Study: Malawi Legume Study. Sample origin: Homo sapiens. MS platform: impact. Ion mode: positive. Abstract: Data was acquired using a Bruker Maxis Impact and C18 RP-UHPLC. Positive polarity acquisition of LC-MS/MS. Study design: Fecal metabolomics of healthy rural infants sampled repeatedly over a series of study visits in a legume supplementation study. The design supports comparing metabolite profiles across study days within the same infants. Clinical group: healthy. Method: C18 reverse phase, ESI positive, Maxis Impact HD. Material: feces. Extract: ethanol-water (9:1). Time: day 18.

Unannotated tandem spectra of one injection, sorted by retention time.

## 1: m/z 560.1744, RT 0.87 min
strong (>30%): 122.093 202.050
medium (5-30%): 83.085 123.100 203.052 220.032 220.064 301.154 381.116 382.109

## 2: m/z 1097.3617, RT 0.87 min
strong (>30%): 202.051 381.111 560.170
medium (5-30%): 203.056 220.061 382.117 561.180 562.168 739.221 740.242

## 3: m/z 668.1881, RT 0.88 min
strong (>30%): 328.076 489.124 622.034
medium (5-30%): 245.997 310.062 329.072 346.081 453.098 490.126 491.120

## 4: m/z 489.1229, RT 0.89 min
strong (>30%): 310.066 328.074
medium (5-30%): 227.994 254.036 272.044 290.056 328.021 330.071 346.086 407.043

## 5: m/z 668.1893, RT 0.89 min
strong (>30%): 328.073 489.129 622.030
medium (5-30%): 228.968 246.004 310.064 346.086 490.130 491.127 623.029

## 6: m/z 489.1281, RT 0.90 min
strong (>30%): 328.073 489.125
medium (5-30%): 112.992 149.011 245.990 310.066 328.031 329.076 346.080 407.043

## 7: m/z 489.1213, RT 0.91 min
strong (>30%): 328.074
medium (5-30%): 131.001 272.039 310.064 311.069 328.016 329.082 329.147 330.068 346.084

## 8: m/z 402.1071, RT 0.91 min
strong (>30%): 328.072
medium (5-30%): 131.000 245.996 254.040 272.048 310.063 313.059 329.077 346.085 402.109

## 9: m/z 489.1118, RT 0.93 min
strong (>30%): 328.072
medium (5-30%): 131.002 272.042 287.030 289.054 290.057 310.065 346.082 481.012 489.117

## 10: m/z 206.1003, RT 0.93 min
strong (>30%): 146.061 188.070
medium (5-30%): 118.065 143.074 144.080 159.092 189.074
weak (<5%): 130.068 132.079 170.063

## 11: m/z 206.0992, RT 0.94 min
strong (>30%): 146.061 188.071
medium (5-30%): 118.065 132.081 143.071 144.080 159.091 189.075
weak (<5%): 147.060 170.062

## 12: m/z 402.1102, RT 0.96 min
strong (>30%): 328.072
medium (5-30%): 224.072 245.997 328.017 329.080 330.074 346.077 357.089
weak (<5%): 310.062 352.402

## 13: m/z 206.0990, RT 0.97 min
strong (>30%): 146.060 188.070
medium (5-30%): 118.064 130.065 132.080 144.082 159.092 189.073
weak (<5%): 115.054 142.067

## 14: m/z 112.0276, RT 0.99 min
strong (>30%): 93.021 99.021 112.027
medium (5-30%): 84.015 100.990 105.030

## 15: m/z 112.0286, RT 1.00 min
strong (>30%): 93.021 112.029
medium (5-30%): 84.004 84.019 88.023 99.020 108.021
weak (<5%): 94.014 95.018 97.027

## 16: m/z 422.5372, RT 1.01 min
strong (>30%): 377.017 386.020
medium (5-30%): 104.072 130.998 171.994 289.026 310.097 316.076 397.013 402.300

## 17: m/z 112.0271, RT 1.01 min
strong (>30%): 84.015 93.022 112.028
medium (5-30%): 74.976 84.079 88.952 97.022 98.020 99.021 106.029

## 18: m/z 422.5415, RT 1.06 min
strong (>30%): 116.983 149.009 150.013 190.877 220.876 272.130 377.018 381.464
medium (5-30%): 208.923 363.105

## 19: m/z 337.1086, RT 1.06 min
strong (>30%): 337.105
medium (5-30%): 130.061 131.005 169.016 177.013 245.045 246.968 250.082 263.005 281.019

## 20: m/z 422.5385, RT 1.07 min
strong (>30%): 131.000 149.013 167.022 269.937 295.208 377.017 397.033
medium (5-30%): 229.153 238.938 375.381

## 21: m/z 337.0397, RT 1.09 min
strong (>30%): 263.008
medium (5-30%): 130.089 130.997 149.011 169.025 177.018 195.013 245.059 246.982 337.042

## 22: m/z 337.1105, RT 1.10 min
strong (>30%): 127.087 130.063 130.990 151.011 169.021 238.944 249.109 253.164 262.981 263.003

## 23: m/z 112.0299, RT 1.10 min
strong (>30%): 93.021 112.030
medium (5-30%): 84.018 90.016 97.025 99.021
weak (<5%): 82.981

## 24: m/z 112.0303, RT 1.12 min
strong (>30%): 93.021 99.021 112.029
medium (5-30%): 79.020 84.020 99.986 106.029

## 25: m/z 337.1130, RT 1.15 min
strong (>30%): 130.066 131.073 177.003 219.100 244.998 263.006 264.117 267.202 285.904 331.197

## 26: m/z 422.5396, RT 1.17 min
strong (>30%): 112.996 131.002 167.021 195.084 253.966 270.178 272.955 301.992 379.101 397.045

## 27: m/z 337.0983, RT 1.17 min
strong (>30%): 130.063 131.003 162.965 169.019 177.009 211.012 215.067 219.089 263.004 264.951

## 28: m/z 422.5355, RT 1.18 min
strong (>30%): 149.006 167.026 247.929 279.131 290.925 351.951 376.987 377.014 386.022 397.026

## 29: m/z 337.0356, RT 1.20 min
strong (>30%): 115.092 130.064 145.085 240.019 244.990 245.105 262.995 306.960 308.912 335.225

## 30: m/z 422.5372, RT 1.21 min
strong (>30%): 131.010 149.015 190.983 300.079 342.988 374.934 377.022 386.014 391.108 393.964

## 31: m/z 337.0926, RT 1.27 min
strong (>30%): 85.029 131.002 149.013 151.013 169.015 182.965 188.898 227.082 245.012 263.006

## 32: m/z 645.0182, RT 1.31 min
strong (>30%): 225.011 238.971 320.970 382.826 395.822 401.834 433.018 528.638 542.018 597.285

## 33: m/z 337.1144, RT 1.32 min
strong (>30%): 85.012 149.010 156.078 188.070 194.963 263.006 264.001 320.905
medium (5-30%): 166.090 335.191

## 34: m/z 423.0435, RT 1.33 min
strong (>30%): 131.001 149.013 165.967 290.924 299.984 333.089 355.962 376.461 397.026 397.084

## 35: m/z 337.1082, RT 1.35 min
strong (>30%): 131.006 149.011 151.007 207.018 230.937 249.993 263.005 283.061 293.923 331.209

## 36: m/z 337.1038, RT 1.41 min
strong (>30%): 337.105
medium (5-30%): 84.939 151.009 169.019 221.007 276.181 281.014 294.893 311.184 318.922

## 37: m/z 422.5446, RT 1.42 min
strong (>30%): 80.049 82.011 131.000 149.011 151.010 254.954 325.181 362.420 376.985 377.017

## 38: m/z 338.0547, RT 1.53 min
strong (>30%): 149.015 169.016 220.026 220.983 247.008 263.003 281.017 282.024 300.036 338.056

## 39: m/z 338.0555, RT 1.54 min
strong (>30%): 149.010 151.010 210.046 263.007 282.027
medium (5-30%): 117.002 130.063 220.035 238.041 264.017

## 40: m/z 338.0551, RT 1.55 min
strong (>30%): 131.004 151.013 177.006 189.012 263.005 264.995 282.028 300.039 313.205 338.051

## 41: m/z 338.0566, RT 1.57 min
strong (>30%): 131.004 276.927 282.025 300.040 338.057
medium (5-30%): 169.018 210.052 238.031 263.009 276.906

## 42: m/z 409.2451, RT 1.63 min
strong (>30%): 312.192 409.242
medium (5-30%): 215.140 263.089 266.159 267.074 288.783 313.193 369.000 386.363

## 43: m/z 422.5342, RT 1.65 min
strong (>30%): 131.000 143.849 149.013 166.010 167.021 257.096 314.958 329.954 348.012 376.954

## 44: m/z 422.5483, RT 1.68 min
strong (>30%): 131.000 149.015 167.024 182.966 234.037 235.119 321.268 348.106 376.752 377.016

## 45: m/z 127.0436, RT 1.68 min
strong (>30%): 84.960 127.040
medium (5-30%): 86.081 86.957 102.970 124.033

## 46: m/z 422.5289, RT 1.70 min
strong (>30%): 131.002 149.015 167.025 226.924 333.132 351.966 376.773 377.011 386.034 393.971

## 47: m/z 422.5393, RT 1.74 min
strong (>30%): 131.005 149.009 227.930 377.020
medium (5-30%): 183.000 206.926 281.128 294.949 338.963 383.123

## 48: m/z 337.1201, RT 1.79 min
strong (>30%): 112.030 148.018 149.013 151.008 169.018 207.035 238.000 246.996 257.034 263.004

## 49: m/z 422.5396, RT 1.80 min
strong (>30%): 131.006 149.010 153.002 167.021 216.989 269.192 269.948 338.943 377.020 377.132

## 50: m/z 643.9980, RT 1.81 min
strong (>30%): 322.984 336.267 426.472 504.585 511.368 540.488 559.672 576.979 580.456 641.006

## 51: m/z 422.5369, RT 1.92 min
strong (>30%): 149.014 167.023 243.034 293.116 307.011 310.167 346.119 376.982 377.016 420.144

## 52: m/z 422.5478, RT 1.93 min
strong (>30%): 131.002 236.015 377.021 397.030
medium (5-30%): 115.035 258.972 262.969 316.905 339.052 351.063

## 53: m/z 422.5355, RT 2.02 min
strong (>30%): 86.979 167.024 243.937 311.959 331.216 349.057 376.720 377.023 386.011 411.691

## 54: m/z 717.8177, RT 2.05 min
strong (>30%): 138.057 168.065 204.088 366.140
medium (5-30%): 169.069 186.074 367.147 555.759 589.307 704.358

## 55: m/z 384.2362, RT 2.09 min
strong (>30%): 86.096 185.126
medium (5-30%): 87.099 102.040 157.127 211.145 244.164 325.784 341.224 384.233

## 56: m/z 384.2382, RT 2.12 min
strong (>30%): 86.097 244.167 341.219 384.238
medium (5-30%): 147.113 157.132 158.133 185.129 201.084 355.223

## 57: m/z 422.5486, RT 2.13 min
strong (>30%): 149.012 185.035 297.998 313.849 313.949 349.180 353.255 354.050 377.019 391.685

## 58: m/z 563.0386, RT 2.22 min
strong (>30%): 293.016
medium (5-30%): 271.033 272.037 292.958 294.016 295.016 311.023 344.994 391.991
weak (<5%): 274.179

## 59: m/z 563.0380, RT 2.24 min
strong (>30%): 293.016
medium (5-30%): 271.031 294.017 295.006 311.025
weak (<5%): 204.084 293.206 363.010 388.009 401.020

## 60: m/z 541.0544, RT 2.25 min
strong (>30%): 156.012 271.032
medium (5-30%): 92.049 121.063 220.991 269.125 272.033 332.006 345.839 447.235
